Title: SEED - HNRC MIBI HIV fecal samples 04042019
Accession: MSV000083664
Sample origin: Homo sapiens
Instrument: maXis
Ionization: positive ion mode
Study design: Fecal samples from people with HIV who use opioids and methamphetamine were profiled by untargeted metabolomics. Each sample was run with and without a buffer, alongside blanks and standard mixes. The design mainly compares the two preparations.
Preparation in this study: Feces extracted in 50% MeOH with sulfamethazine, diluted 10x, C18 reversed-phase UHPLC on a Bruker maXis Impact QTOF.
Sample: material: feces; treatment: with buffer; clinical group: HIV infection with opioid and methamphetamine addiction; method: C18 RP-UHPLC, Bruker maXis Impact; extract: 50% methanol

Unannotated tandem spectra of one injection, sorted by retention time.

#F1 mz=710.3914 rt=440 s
ions = [
    (133.0871, 2),
    (177.1139, 3),
    (277.2196, 2),
    (448.1377, 3),
    (651.4109, 3),
    (706.4533, 4),
    (707.4508, 28),
    (708.4144, 3),
    (708.4556, 5),
    (710.3937, 100)
]

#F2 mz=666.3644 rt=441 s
ions = [
    (133.0873, 2),
    (147.0806, 2),
    (277.2160, 3),
    (278.2203, 2),
    (339.2897, 2),
    (607.3851, 2),
    (608.3813, 2),
    (663.4311, 4),
    (664.4229, 2),
    (666.3649, 100)
]

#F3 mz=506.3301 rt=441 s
ions = [
    (208.0440, 12),
    (488.3193, 100),
    (489.3224, 33),
    (490.3219, 11)
]

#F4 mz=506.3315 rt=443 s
ions = [
    (208.0440, 12),
    (488.3203, 100),
    (489.3229, 36),
    (490.3226, 6)
]

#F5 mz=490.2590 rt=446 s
ions = [
    (121.0686, 2),
    (127.0358, 1),
    (317.2108, 2),
    (413.3257, 1),
    (431.2829, 4),
    (432.2858, 2),
    (474.2974, 2),
    (487.3216, 1),
    (487.3626, 4),
    (490.2602, 100)
]

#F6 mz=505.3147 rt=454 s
ions = [
    (156.0841, 4),
    (165.0937, 3),
    (488.3230, 8),
    (502.3602, 13),
    (503.3544, 3),
    (505.3132, 100)
]

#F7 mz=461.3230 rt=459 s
ions = [
    (142.0621, 10),
    (195.0018, 7),
    (199.0957, 6),
    (225.0499, 6),
    (341.3116, 16),
    (375.2135, 10),
    (404.2513, 6),
    (405.2637, 17),
    (459.2842, 10),
    (461.3239, 100)
]

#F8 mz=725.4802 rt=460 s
ions = [
    (194.1174, 1),
    (355.1943, 1),
    (705.5110, 1),
    (710.5685, 1),
    (712.5895, 1),
    (722.5203, 1),
    (722.9548, 1),
    (725.4810, 100)
]

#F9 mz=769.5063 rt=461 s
ions = [
    (766.5481, 1),
    (769.5072, 100)
]

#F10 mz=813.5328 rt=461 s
ions = [
    (133.0841, 1),
    (184.0748, 1),
    (355.1953, 1),
    (361.2113, 1),
    (810.5651, 1),
    (811.5059, 1),
    (811.5616, 1),
    (813.5322, 100)
]

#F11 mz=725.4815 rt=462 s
ions = [
    (722.5177, 1),
    (725.4808, 100)
]

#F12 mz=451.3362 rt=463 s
ions = [
    (123.0480, 2),
    (137.0608, 2),
    (143.0164, 5),
    (155.0167, 9),
    (166.0752, 2),
    (409.3127, 5),
    (410.3225, 3),
    (434.3102, 2),
    (449.2886, 21),
    (451.3357, 100)
]

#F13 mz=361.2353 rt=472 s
ions = [
    (183.0358, 5),
    (185.0099, 5),
    (319.1931, 19),
    (337.2056, 16),
    (338.2074, 4),
    (361.2348, 100)
]

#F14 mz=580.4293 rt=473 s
ions = [
    (111.1161, 1),
    (137.1342, 1),
    (138.0921, 1),
    (321.2260, 1),
    (441.3326, 1),
    (442.3429, 2),
    (443.3470, 33),
    (444.3479, 9),
    (445.3509, 3),
    (580.4296, 100)
]

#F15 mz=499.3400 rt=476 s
ions = [
    (140.0702, 11),
    (375.2281, 3),
    (441.2195, 3),
    (481.3343, 2),
    (482.3311, 2),
    (496.3746, 4),
    (497.2816, 5),
    (497.3521, 3),
    (499.3388, 100)
]

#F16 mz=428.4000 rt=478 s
ions = [
    (95.0877, 6),
    (120.0812, 3),
    (147.1223, 3),
    (161.1353, 5),
    (165.0925, 7),
    (261.2632, 2),
    (386.3788, 44),
    (387.3818, 20),
    (388.3870, 5),
    (428.3991, 100)
]

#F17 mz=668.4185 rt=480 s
ions = [
    (89.0634, 2),
    (133.0895, 6),
    (177.1108, 1),
    (375.2335, 2),
    (385.1868, 2),
    (665.4081, 2),
    (668.4158, 100)
]

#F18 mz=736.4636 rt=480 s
ions = [
    (162.0249, 13),
    (165.0934, 46),
    (166.0968, 6),
    (179.0513, 60),
    (233.0620, 22),
    (308.0955, 100),
    (309.0987, 15),
    (310.0955, 5),
    (734.4559, 12),
    (734.9578, 13)
]

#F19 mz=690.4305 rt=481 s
ions = [
    (133.0865, 3),
    (171.0848, 3),
    (175.1004, 2),
    (325.2209, 2),
    (601.1801, 3),
    (646.4155, 2),
    (646.9052, 5),
    (647.4010, 3),
    (687.4219, 3),
    (690.4289, 100)
]

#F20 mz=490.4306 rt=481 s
ions = [
    (109.1024, 4),
    (165.0938, 100),
    (166.0966, 9),
    (167.1008, 3),
    (205.1271, 4),
    (206.1225, 3),
    (243.1244, 3),
    (363.1836, 3),
    (375.2300, 3),
    (487.3732, 5)
]

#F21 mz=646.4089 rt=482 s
ions = [
    (89.0634, 3),
    (121.0719, 1),
    (133.0894, 5),
    (177.1153, 2),
    (239.1170, 2),
    (369.2190, 5),
    (370.2188, 1),
    (643.4230, 1),
    (643.4738, 1),
    (646.4089, 100)
]

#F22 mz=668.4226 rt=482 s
ions = [
    (520.1359, 5),
    (522.1459, 5),
    (547.1326, 6),
    (592.1628, 35),
    (593.1695, 18),
    (594.1616, 9),
    (652.1884, 16),
    (653.1831, 7),
    (654.1826, 9),
    (668.4221, 100)
]

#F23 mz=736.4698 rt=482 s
ions = [
    (162.0258, 20),
    (165.0952, 54),
    (179.0531, 53),
    (233.0630, 20),
    (308.0970, 100),
    (309.0995, 14),
    (716.5739, 17),
    (717.5800, 9),
    (734.4649, 18),
    (734.9619, 11)
]

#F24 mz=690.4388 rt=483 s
ions = [
    (144.0826, 7),
    (598.1448, 9),
    (616.1652, 9),
    (642.1431, 14),
    (646.4026, 14),
    (646.9182, 10),
    (674.1644, 21),
    (675.1644, 17),
    (676.1691, 9),
    (690.4349, 100)
]

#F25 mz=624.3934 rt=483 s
ions = [
    (393.9760, 3),
    (455.9959, 2),
    (475.9997, 3),
    (477.9956, 5),
    (540.0136, 13),
    (558.0243, 4),
    (622.0368, 100),
    (624.3928, 6)
]

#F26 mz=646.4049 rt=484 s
ions = [
    (209.1127, 3),
    (369.2146, 12),
    (646.4064, 100)
]

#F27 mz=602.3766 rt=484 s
ions = [
    (124.0868, 2),
    (133.0897, 2),
    (195.1263, 2),
    (319.2007, 2),
    (325.2240, 5),
    (337.2113, 2),
    (485.3674, 4),
    (538.3251, 2),
    (599.3879, 2),
    (602.3801, 100)
]

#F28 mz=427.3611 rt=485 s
ions = [
    (137.0989, 10),
    (149.0991, 10),
    (163.1149, 12),
    (165.0935, 100),
    (166.0957, 15),
    (175.1135, 8),
    (177.0924, 15),
    (191.1094, 9),
    (205.1256, 12),
    (427.3640, 8)
]

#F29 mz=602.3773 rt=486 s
ions = [
    (177.1291, 3),
    (230.1145, 2),
    (375.2254, 3),
    (485.3660, 8),
    (486.3717, 4),
    (599.3666, 3),
    (602.3752, 100)
]

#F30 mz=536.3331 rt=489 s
ions = [
    (120.9674, 11),
    (161.1346, 7),
    (164.0111, 9),
    (497.2799, 7),
    (536.3331, 100)
]

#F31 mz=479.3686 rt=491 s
ions = [
    (123.0449, 1),
    (137.0568, 1),
    (143.0177, 4),
    (155.0163, 5),
    (179.0831, 1),
    (435.3246, 1),
    (437.3477, 4),
    (438.3477, 1),
    (463.3402, 1),
    (479.3666, 100)
]

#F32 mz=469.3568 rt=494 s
ions = [
    (140.0700, 5),
    (171.0936, 3),
    (187.0385, 12),
    (188.0442, 3),
    (323.2467, 3),
    (385.7571, 3),
    (413.3980, 2),
    (425.2972, 3),
    (469.3614, 100)
]

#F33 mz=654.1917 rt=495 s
ions = [
    (494.1513, 15),
    (495.1538, 4),
    (496.1534, 4),
    (521.1400, 7),
    (537.1680, 4),
    (594.1693, 100),
    (595.1721, 48),
    (596.1691, 49),
    (597.1715, 14),
    (654.1852, 4)
]

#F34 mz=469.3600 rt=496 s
ions = [
    (121.1014, 4),
    (140.0547, 7),
    (187.0369, 9),
    (323.1589, 4),
    (385.7529, 5),
    (425.2980, 5),
    (441.3315, 6),
    (467.3431, 5),
    (469.3625, 100)
]

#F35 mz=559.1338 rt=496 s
ions = [
    (225.0688, 9),
    (285.0069, 8),
    (287.0091, 8),
    (299.0609, 15),
    (301.2126, 19),
    (357.0681, 18),
    (358.0679, 8),
    (557.2496, 9),
    (557.3370, 9),
    (559.1307, 100)
]

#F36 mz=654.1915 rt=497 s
ions = [
    (309.2809, 49),
    (310.2835, 15),
    (434.2557, 6),
    (494.1572, 13),
    (496.1548, 6),
    (521.1462, 4),
    (594.1703, 100),
    (595.1718, 37),
    (596.1683, 50),
    (597.1700, 14)
]

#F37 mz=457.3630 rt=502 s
ions = [
    (95.0878, 1),
    (109.0997, 1),
    (149.1298, 1),
    (165.0934, 1),
    (309.2788, 1),
    (414.4092, 4),
    (415.4109, 2),
    (457.3632, 100)
]

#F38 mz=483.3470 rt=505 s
ions = [
    (208.0445, 18),
    (209.0535, 6),
    (227.1066, 84),
    (228.1113, 8),
    (228.2360, 4),
    (245.1178, 5),
    (283.2677, 9),
    (319.2633, 6),
    (481.3679, 19),
    (483.3453, 100)
]

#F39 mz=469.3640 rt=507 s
ions = [
    (183.0386, 2),
    (467.3486, 2),
    (469.3639, 100)
]

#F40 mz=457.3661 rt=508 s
ions = [
    (95.0880, 5),
    (165.0935, 23),
    (205.1223, 4),
    (396.3687, 4),
    (455.3536, 11),
    (457.3634, 100)
]

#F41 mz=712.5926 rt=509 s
ions = [
    (128.0733, 5),
    (255.2142, 6),
    (537.4646, 3),
    (676.5714, 4),
    (692.5634, 9),
    (693.5674, 6),
    (694.5824, 100),
    (695.5814, 56),
    (696.5845, 15),
    (709.5776, 10)
]

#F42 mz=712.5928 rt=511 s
ions = [
    (128.0717, 4),
    (255.2147, 15),
    (256.2130, 4),
    (537.4741, 4),
    (692.5662, 16),
    (693.5708, 7),
    (694.5809, 100),
    (695.5826, 57),
    (696.5900, 15),
    (709.5724, 8)
]

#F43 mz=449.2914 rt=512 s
ions = [
    (111.0427, 4),
    (165.0962, 7),
    (214.0608, 4),
    (344.0543, 14),
    (346.0465, 5),
    (362.0598, 7),
    (447.3083, 5),
    (449.2906, 100)
]

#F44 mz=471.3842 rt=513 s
ions = [
    (90.0569, 7),
    (121.1021, 1),
    (165.0948, 2),
    (187.0402, 1),
    (201.1852, 1),
    (270.2082, 3),
    (315.1843, 1),
    (469.3636, 10),
    (469.4165, 1),
    (471.3814, 100)
]

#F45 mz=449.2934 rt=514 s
ions = [
    (155.0148, 7),
    (187.0382, 4),
    (344.0529, 14),
    (345.0585, 5),
    (362.0604, 4),
    (428.3603, 4),
    (430.1245, 5),
    (447.2750, 4),
    (449.2924, 100)
]

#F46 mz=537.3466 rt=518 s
ions = [
    (282.2814, 5),
    (537.3463, 100)
]

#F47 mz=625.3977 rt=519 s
ions = [
    (393.9753, 3),
    (455.9939, 2),
    (475.9997, 3),
    (477.9929, 4),
    (540.0134, 12),
    (541.0193, 2),
    (558.0233, 4),
    (622.0351, 100),
    (623.0385, 25),
    (625.3981, 6)
]

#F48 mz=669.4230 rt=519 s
ions = [
    (646.0483, 3),
    (667.4229, 5),
    (667.9117, 7),
    (669.4265, 100)
]

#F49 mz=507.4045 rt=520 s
ions = [
    (80.9506, 3),
    (143.0173, 4),
    (155.0200, 3),
    (163.0787, 2),
    (465.3778, 5),
    (504.4716, 3),
    (505.4590, 3),
    (507.4035, 100)
]

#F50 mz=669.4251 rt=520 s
ions = [
    (121.0686, 3),
    (149.0994, 4),
    (233.1956, 3),
    (357.2940, 3),
    (637.4509, 3),
    (666.4709, 3),
    (667.4394, 5),
    (667.9217, 9),
    (669.4268, 100)
]

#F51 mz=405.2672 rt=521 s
ions = [
    (95.0907, 3),
    (142.0661, 2),
    (147.1212, 2),
    (163.0774, 3),
    (180.0147, 3),
    (293.1395, 2),
    (405.2676, 100)
]

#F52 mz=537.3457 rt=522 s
ions = [
    (147.1234, 3),
    (282.2822, 10),
    (534.4248, 4),
    (537.3464, 100)
]

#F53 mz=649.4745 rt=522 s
ions = [
    (226.2550, 5),
    (227.2631, 4),
    (268.2792, 8),
    (269.2827, 4),
    (277.2225, 5),
    (617.4088, 3),
    (646.4059, 29),
    (646.9005, 13),
    (647.4081, 5),
    (649.4717, 100)
]

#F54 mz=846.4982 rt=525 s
ions = [
    (233.1939, 4),
    (277.2215, 5),
    (407.2094, 2),
    (757.4814, 3),
    (801.5110, 2),
    (802.4852, 2),
    (802.9796, 3),
    (844.0203, 5),
    (844.5227, 6),
    (846.4971, 100)
]

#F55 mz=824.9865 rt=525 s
ions = [
    (233.1932, 6),
    (277.2224, 4),
    (713.4542, 2),
    (801.5135, 2),
    (821.5638, 2),
    (822.0067, 4),
    (822.5057, 3),
    (822.5725, 2),
    (823.0036, 2),
    (824.9861, 100)
]

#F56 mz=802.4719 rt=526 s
ions = [
    (121.0687, 2),
    (233.1943, 5),
    (277.2200, 4),
    (625.4028, 1),
    (713.4603, 2),
    (757.4781, 2),
    (770.4833, 2),
    (799.9946, 3),
    (800.4954, 3),
    (802.4708, 100)
]

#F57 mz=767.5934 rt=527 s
ions = [
    (195.1421, 3),
    (215.1830, 3),
    (221.1574, 2),
    (247.1735, 3),
    (275.2052, 3),
    (339.2740, 7),
    (340.2785, 2),
    (357.2852, 100),
    (358.2887, 27),
    (359.2930, 4)
]

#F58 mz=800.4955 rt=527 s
ions = [
    (121.0679, 32),
    (133.0898, 25),
    (233.1942, 100),
    (277.2213, 94),
    (713.4553, 30),
    (757.4848, 53),
    (758.4836, 32),
    (770.4839, 36),
    (770.9849, 28),
    (800.4930, 69)
]

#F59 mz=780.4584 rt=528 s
ions = [
    (233.1954, 3),
    (277.2216, 2),
    (337.2798, 2),
    (713.4548, 2),
    (757.4828, 3),
    (758.4883, 1),
    (777.5352, 1),
    (777.9804, 3),
    (778.4805, 2),
    (780.4579, 100)
]

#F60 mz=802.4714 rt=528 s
ions = [
    (233.1956, 4),
    (277.2206, 3),
    (470.1243, 3),
    (593.3362, 2),
    (757.4845, 2),
    (758.4418, 2),
    (758.9495, 2),
    (799.9877, 2),
    (800.4988, 3),
    (802.4716, 100)
]
